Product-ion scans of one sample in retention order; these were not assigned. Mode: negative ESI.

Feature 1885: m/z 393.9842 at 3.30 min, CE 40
59.0138 24
112.9255 3
119.0504 7
174.9926 9
201.0263 4
201.0717 39
202.0788 100
203.0869 97
217.0036 30
220.0293 3
296.0074 3

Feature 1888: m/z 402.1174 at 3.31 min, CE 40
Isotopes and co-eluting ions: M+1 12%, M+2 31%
77.0122 3
83.0139 2
89.9566 3
128.0043 3
201.0260 4
201.0713 41
202.0788 100
202.1034 4
203.0869 95

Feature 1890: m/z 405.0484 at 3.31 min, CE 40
80.9652 35
99.0092 4
112.9880 4
142.9997 6
201.0713 46
202.0537 5
202.0788 100
203.0867 96
341.1049 3

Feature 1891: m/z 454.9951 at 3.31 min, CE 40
70.9728 3
112.9884 4
201.0261 8
201.0717 36
202.0788 100
203.0869 89
262.1296 3
309.0167 3

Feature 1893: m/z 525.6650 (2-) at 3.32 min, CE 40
78.9593 10
106.5043 3
111.6686 3
131.9336 3
159.8816 3
191.2681 3
201.0718 34
202.0266 4
202.0788 100
203.0870 84
808.2759 3

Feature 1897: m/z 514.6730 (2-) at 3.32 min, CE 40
52.6390 3
73.5251 3
78.9591 23
79.1178 2
134.0475 8
201.0253 6
201.0716 37
202.0788 100
203.0865 94
263.8755 3
284.7303 3
302.8058 3
314.4358 3
397.6520 3
460.7975 3

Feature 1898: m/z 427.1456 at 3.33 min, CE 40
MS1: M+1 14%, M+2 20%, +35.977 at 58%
59.0140 8
71.0141 3
89.0246 4
100.9218 3
116.9284 4
136.0454 3
201.0711 41
202.0542 4
202.0788 100
202.1031 4
203.0870 88
427.1494 4

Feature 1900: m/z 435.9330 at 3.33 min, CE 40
201.0281 4
201.0714 40
202.0788 100
203.0869 82
269.9104 4
353.9308 7

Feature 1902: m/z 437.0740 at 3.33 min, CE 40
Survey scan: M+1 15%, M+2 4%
51.0624 3
99.0089 5
137.8371 2
201.0278 3
201.0714 37
202.0788 100
203.0867 85
430.1196 3

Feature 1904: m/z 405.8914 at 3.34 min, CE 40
80.9651 14
157.8429 3
201.0256 5
201.0714 37
202.0577 3
202.0788 100
203.0868 82

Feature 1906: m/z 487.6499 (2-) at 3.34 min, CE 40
51.9657 3
55.2000 3
55.2035 3
67.2816 3
69.9860 3
78.9592 14
78.9647 3
113.6798 2
134.0479 5
201.0276 4
201.0711 33
202.0788 100
203.0870 89
245.9774 3
356.4589 3
377.2328 2
580.1229 4
717.4653 3

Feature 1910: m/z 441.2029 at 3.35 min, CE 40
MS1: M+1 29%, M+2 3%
201.0303 3
201.0719 33
202.0788 100
203.0872 89
254.1563 6
291.9238 4
294.1509 5
317.3469 3
441.2032 71

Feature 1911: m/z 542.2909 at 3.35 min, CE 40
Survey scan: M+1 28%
175.1598 3
201.0260 4
201.0711 33
202.0788 100
202.1033 4
203.0525 3
203.0868 94
322.7514 3
542.2853 6

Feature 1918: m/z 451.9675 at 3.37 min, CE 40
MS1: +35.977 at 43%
78.9596 4
120.9281 4
162.1132 3
201.0712 46
202.0788 100
203.0869 98
203.8800 6
437.1989 3

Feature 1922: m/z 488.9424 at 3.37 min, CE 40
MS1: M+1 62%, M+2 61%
201.0263 3
201.0717 38
202.0788 100
203.0869 84
203.8790 4
230.7764 3
343.8433 3
452.9681 7

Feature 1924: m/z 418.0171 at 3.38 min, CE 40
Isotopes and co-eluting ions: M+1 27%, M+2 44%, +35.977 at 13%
60.9709 3
110.9854 3
134.0472 17
138.9210 33
168.9316 16
186.9405 3
201.0714 43
202.0788 100
203.0866 93
238.9381 4
238.9695 3
360.0722 13
418.0191 23

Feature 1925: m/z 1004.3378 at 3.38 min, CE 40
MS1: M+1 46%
175.9753 3
201.0719 32
202.0788 100
202.1030 3
203.0869 86
203.9486 3
483.9846 3
644.6819 3
831.3893 4
883.9969 3

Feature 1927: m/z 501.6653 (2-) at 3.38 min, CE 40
70.8589 3
71.0830 3
72.8214 4
78.9590 18
134.0473 5
201.0713 36
202.0788 100
203.0868 96
244.0742 4
493.7978 4
836.5855 3
971.1357 4

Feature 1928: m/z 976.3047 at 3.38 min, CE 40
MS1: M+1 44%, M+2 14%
74.9024 3
77.0211 4
78.9593 3
153.1467 3
201.0716 39
202.0542 4
202.0788 100
202.1030 4
203.0869 88
263.2168 3
783.3126 3
845.6581 4

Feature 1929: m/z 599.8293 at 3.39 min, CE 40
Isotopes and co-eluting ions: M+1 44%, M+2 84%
55.0415 3
67.9823 3
201.0268 3
201.0719 38
202.0788 100
203.0869 84
228.0429 3
526.9272 3

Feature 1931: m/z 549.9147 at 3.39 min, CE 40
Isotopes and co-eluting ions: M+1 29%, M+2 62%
128.8656 3
201.0713 45
202.0788 100
203.0870 90
337.9148 3
357.2231 3
513.9416 4

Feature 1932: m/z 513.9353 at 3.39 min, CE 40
78.9592 14
201.0715 30
202.0587 2
202.0788 100
203.0867 89
392.7351 4

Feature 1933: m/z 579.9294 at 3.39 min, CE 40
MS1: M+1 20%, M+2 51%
51.0444 3
75.9677 4
110.9435 3
201.0248 4
201.0718 34
202.0571 2
202.0788 100
203.0869 100
278.8717 4
528.1493 3
532.4864 3
543.9489 4

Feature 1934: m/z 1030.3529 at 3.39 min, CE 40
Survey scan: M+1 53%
61.0037 3
63.0705 3
201.0723 39
202.0788 100
203.0873 87
208.9408 4
263.8540 3
266.9750 3
368.1836 3
799.4708 3

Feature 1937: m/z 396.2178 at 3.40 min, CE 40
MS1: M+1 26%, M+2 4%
128.1483 3
201.0715 32
202.0788 100
203.0867 88
396.2178 24

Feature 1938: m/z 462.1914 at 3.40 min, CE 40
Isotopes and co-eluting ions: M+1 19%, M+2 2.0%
65.9238 3
80.9940 3
128.0358 9
143.0470 8
179.0471 3
201.0257 4
201.0719 38
202.0788 100
202.1034 4
203.0868 88
210.0900 4
272.0906 8
288.0539 3
306.0774 16
409.0888 3

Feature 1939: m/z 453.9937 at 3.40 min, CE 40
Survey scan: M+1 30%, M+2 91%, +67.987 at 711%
136.9923 4
201.0722 35
202.0788 100
203.0869 91
300.1943 4

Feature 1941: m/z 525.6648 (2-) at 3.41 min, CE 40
78.9591 4
173.7993 2
185.3681 1
189.1381 2
201.0236 2
201.0713 33
202.0788 100
203.0868 92
203.1221 2
212.4608 1

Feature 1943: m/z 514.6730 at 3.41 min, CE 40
52.9568 1
78.9590 7
134.0479 3
201.0239 2
201.0715 36
202.0542 4
202.0583 2
202.0788 100
202.1035 3
203.0218 2
203.0522 2
203.0869 95
429.5004 2

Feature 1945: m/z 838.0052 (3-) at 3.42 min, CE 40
50.6805 2
56.0583 2
56.7202 1
77.7098 1
110.7770 1
117.5469 2
129.9856 2
132.5689 2
201.0315 2
201.0715 32
202.0542 3
202.0788 100
203.0870 89
219.0809 2
276.9001 2
279.5924 2
336.7232 1

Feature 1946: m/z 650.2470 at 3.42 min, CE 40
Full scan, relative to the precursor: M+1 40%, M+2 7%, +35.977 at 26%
142.1130 2
201.0718 35
202.0292 2
202.0565 3
202.0788 100
202.1034 3
203.0870 94
219.0813 2
247.8371 2
485.2256 2
601.2259 2
606.7659 2

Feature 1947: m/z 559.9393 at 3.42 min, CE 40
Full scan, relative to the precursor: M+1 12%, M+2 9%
56.9852 2
78.9592 1
201.0715 35
202.0537 2
202.0788 100
203.0868 89
342.9955 2

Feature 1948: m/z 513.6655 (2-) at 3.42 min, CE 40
72.3598 1
78.9593 3
158.0345 2
201.0234 2
201.0714 38
202.0539 3
202.0788 100
203.0520 2
203.0868 91
606.8083 2
744.6776 1
917.4194 2
977.8571 2

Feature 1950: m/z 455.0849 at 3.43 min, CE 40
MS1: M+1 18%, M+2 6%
55.9146 2
61.0226 2
99.0087 2
112.9887 2
157.0151 2
171.0098 1
180.1898 2
187.0240 3
201.0711 37
202.0788 100
202.1035 3
203.0868 85
219.0825 2
231.0333 2
450.7639 2

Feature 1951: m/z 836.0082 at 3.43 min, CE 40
129.0081 2
201.0715 34
202.0543 2
202.0788 100
202.1039 3
203.0868 89
219.0824 2
327.9582 2

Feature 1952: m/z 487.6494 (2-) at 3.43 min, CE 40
56.1076 2
78.9593 6
115.8527 2
134.0477 4
156.4053 2
201.0715 37
202.0537 2
202.0788 100
203.0869 95
219.0826 3
222.0739 2
405.3471 2
626.4821 1
707.8027 2
747.2156 2
827.8194 2
828.9243 3
910.8501 2

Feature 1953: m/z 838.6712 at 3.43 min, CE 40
52.8976 2
101.1190 2
143.0525 2
201.0285 3
201.0499 3
201.0715 38
202.0788 100
202.1034 4
203.0870 91
219.0828 3

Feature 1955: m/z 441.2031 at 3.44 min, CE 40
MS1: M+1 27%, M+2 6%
79.0479 1
89.9922 2
154.9312 2
201.0262 2
201.0713 38
202.0541 4
202.0582 2
202.0788 100
203.0869 92
205.1219 2
219.0830 2
296.2021 1
304.2679 2
433.9690 2
441.2021 10

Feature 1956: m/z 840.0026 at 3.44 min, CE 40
153.1188 1
201.0236 2
201.0715 35
202.0537 4
202.0586 2
202.0788 100
202.1036 3
203.0871 81
209.7546 2
339.3860 1
437.6810 2

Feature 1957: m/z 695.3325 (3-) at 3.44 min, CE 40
52.1243 1
52.7401 1
59.9773 2
88.1379 2
108.0229 1
126.2936 1
158.6262 2
161.5300 1
201.0713 38
202.0538 3
202.0788 100
202.9783 2
203.0518 2
203.0868 95
219.0809 2
318.7815 1
334.2882 2
565.9902 2

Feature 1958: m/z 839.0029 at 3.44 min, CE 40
201.0713 34
202.0539 3
202.0788 100
202.1036 3
203.0518 2
203.0866 91
490.5053 1

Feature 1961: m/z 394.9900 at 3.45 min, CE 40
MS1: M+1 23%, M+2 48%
95.9261 3
111.0203 7
138.9211 45
144.9556 5
168.9314 26
190.8799 4
201.0711 39
202.0539 4
202.0788 100
203.0873 86
210.9432 4
238.9364 7
245.1671 3
273.8010 3
394.9919 26

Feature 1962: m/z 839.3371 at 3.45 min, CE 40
57.0442 3
80.0781 4
119.0595 3
201.0715 36
202.0788 100
203.0869 97
228.7473 3

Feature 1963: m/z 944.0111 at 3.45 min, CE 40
53.9266 4
84.9334 3
192.0578 3
201.0712 34
202.0788 100
203.0870 92
292.8336 3
340.3677 3
408.8018 3
433.9429 4
497.0225 3
530.3970 3
712.0993 3

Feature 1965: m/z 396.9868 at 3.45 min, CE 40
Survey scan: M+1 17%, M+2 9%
78.9592 4
109.1056 3
111.0207 5
117.0749 3
140.9182 33
146.9527 3
170.9293 14
201.0719 31
202.0788 100
203.0867 82
232.9681 3
396.9905 14

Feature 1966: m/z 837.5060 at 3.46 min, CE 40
69.0773 3
162.8912 3
201.0711 36
202.0788 100
203.0871 84
282.9623 3
348.0928 3
542.7183 3

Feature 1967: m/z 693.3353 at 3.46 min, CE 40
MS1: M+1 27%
94.0757 3
97.0589 3
201.0718 37
202.0788 100
203.0870 99
309.2162 3
344.6905 3
380.1806 3

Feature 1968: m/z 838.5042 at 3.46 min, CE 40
201.0712 37
202.0788 100
203.0868 91
322.2787 3

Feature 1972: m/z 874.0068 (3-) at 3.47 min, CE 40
50.8369 3
57.1286 2
59.8857 4
61.0707 3
68.4150 3
77.9325 3
80.1664 3
138.7236 3
201.0714 39
202.0788 100
203.0872 90
256.0576 3
772.1965 4
1426.6310 4
1737.0870 3
2191.6262 4

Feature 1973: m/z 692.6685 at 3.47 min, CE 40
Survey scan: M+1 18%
125.8385 3
160.8226 3
201.0717 33
202.0788 100
203.0870 87

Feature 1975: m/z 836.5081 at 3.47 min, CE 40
87.9724 3
126.9281 3
131.0064 3
201.0712 34
202.0788 100
203.0868 86

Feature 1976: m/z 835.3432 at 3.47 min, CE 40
201.0713 37
202.0788 100
203.0869 89
243.8219 3
376.3891 3

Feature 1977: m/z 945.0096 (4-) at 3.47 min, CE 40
78.8321 3
144.0757 3
201.0715 31
202.0788 100
203.0867 94
217.6584 3
323.4102 3
326.2139 3
327.6096 3
379.9556 3
2862.7053 5

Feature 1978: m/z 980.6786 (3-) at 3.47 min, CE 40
89.8439 3
91.3105 3
201.0712 30
202.0788 100
203.0868 74
598.0570 3
606.8199 3
1405.3508 4
2762.1245 3
2856.3040 4
2864.6096 3

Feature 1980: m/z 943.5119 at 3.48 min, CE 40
117.9677 3
159.8454 3
179.9671 3
201.0714 37
202.0788 100
203.0865 94
519.7790 3

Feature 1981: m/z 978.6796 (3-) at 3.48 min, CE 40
66.7501 3
74.8628 3
167.4090 3
183.5513 3
201.0712 42
202.0788 100
202.1030 4
203.0329 3
203.0867 100
329.4186 3
447.4149 3
606.7485 3
1008.9863 3
1157.6808 3
2861.2798 3

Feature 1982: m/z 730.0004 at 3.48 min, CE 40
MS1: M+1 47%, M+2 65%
59.9412 3
67.0778 4
198.9510 3
201.0713 35
202.0553 2
202.0788 100
203.0869 90
240.8416 3
556.2814 3

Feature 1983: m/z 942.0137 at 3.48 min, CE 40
191.0998 3
201.0715 35
202.0788 100
202.1032 4
203.0871 83
859.7826 4

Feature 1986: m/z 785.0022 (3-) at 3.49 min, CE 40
72.1782 3
85.8678 3
124.5733 3
169.5339 4
201.0716 39
202.0587 2
202.0788 100
203.0870 93
310.8080 3
321.2133 3
372.7278 3
504.1943 3
588.7809 3

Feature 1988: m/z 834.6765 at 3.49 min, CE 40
86.9088 3
90.8672 3
113.9478 3
201.0721 34
202.0788 99
203.0868 100
248.1238 3
720.8718 4

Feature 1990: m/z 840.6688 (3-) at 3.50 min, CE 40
98.3577 3
201.0717 43
202.0538 4
202.0788 100
203.0868 96
345.1880 3
1175.1821 4
2426.9963 5

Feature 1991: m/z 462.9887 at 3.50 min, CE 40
87.9726 4
201.0719 32
202.0788 100
203.0872 79
219.0805 3

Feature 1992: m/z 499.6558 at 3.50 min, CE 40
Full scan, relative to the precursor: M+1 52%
55.9128 4
72.9433 3
201.0714 36
202.0543 5
202.0788 100
203.0869 80
335.9825 3
406.1236 3

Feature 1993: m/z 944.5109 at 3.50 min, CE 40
70.9466 4
89.9633 3
195.0869 3
201.0719 41
202.0788 100
203.0870 93
281.7413 3
465.1252 3
620.8585 3
678.9042 3

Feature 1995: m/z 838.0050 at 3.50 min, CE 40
134.9675 3
201.0715 30
202.0788 100
203.0869 88
311.8456 3
701.6779 3

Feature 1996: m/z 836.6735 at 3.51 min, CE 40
73.9512 3
76.9691 3
88.0398 3
152.8281 3
201.0713 33
202.0788 100
203.0867 91
337.9443 3
445.5237 3
606.8038 4

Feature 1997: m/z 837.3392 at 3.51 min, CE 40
201.0714 38
202.0788 99
202.1028 4
203.0870 100
508.2728 3

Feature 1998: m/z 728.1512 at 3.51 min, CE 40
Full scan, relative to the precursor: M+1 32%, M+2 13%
78.9590 21
201.0721 33
202.0788 100
203.0869 89
247.8087 3
265.7681 3
600.8688 3
728.1496 8

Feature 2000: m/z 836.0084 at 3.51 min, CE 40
58.9786 3
124.0958 3
201.0714 39
202.0788 100
203.0866 91
303.1512 3
661.2220 4

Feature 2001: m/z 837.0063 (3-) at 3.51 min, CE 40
53.9325 3
70.6381 3
78.0731 3
114.4654 3
201.0709 34
202.0788 100
203.0869 84
1212.1245 3
1356.3342 3
1498.3898 4
1728.4055 3
2091.1782 4
2427.0664 5
2438.2803 4

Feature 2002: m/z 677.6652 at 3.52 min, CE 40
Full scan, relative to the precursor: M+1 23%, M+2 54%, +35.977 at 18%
62.0724 3
126.9230 3
133.8217 3
201.0716 33
202.0540 4
202.0788 100
202.1033 4
203.0866 88
618.4438 3

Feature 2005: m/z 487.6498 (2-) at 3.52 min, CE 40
53.1288 3
56.1399 3
58.4755 3
66.7022 4
78.9592 9
103.2624 3
134.0482 5
141.0949 4
160.0804 3
201.0709 41
202.0788 100
203.0870 100
286.4969 3
295.3412 4
727.0419 3

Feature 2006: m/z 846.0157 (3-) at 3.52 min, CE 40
54.6721 3
68.3091 3
88.7719 3
121.9271 3
143.3430 3
201.0715 32
202.0788 100
203.0868 97
226.0063 3
497.4951 4
508.3181 4
1434.6165 4
1492.0120 3
2408.2849 4

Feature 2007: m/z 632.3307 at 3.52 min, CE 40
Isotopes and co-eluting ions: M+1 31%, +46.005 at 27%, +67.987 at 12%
61.0088 3
131.9395 3
136.0475 3
154.0491 3
175.1359 4
201.0715 34
202.0788 100
202.9825 3
203.0867 83
493.8073 3
632.3363 4

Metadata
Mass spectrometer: Thermo Orbitrap Exploris 120
Run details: run type: pooled QC; material: Colon; chromatography: HILIC; Premier ZHILIC column (2.1 × 100 mm, 1.7 μm)
Project: In Vivo Metabolic Flux Analysis of Glycolysis and the Pentose Phosphate Pathway Using U-¹³C-Glucose Stable Isotope Tracing
Repository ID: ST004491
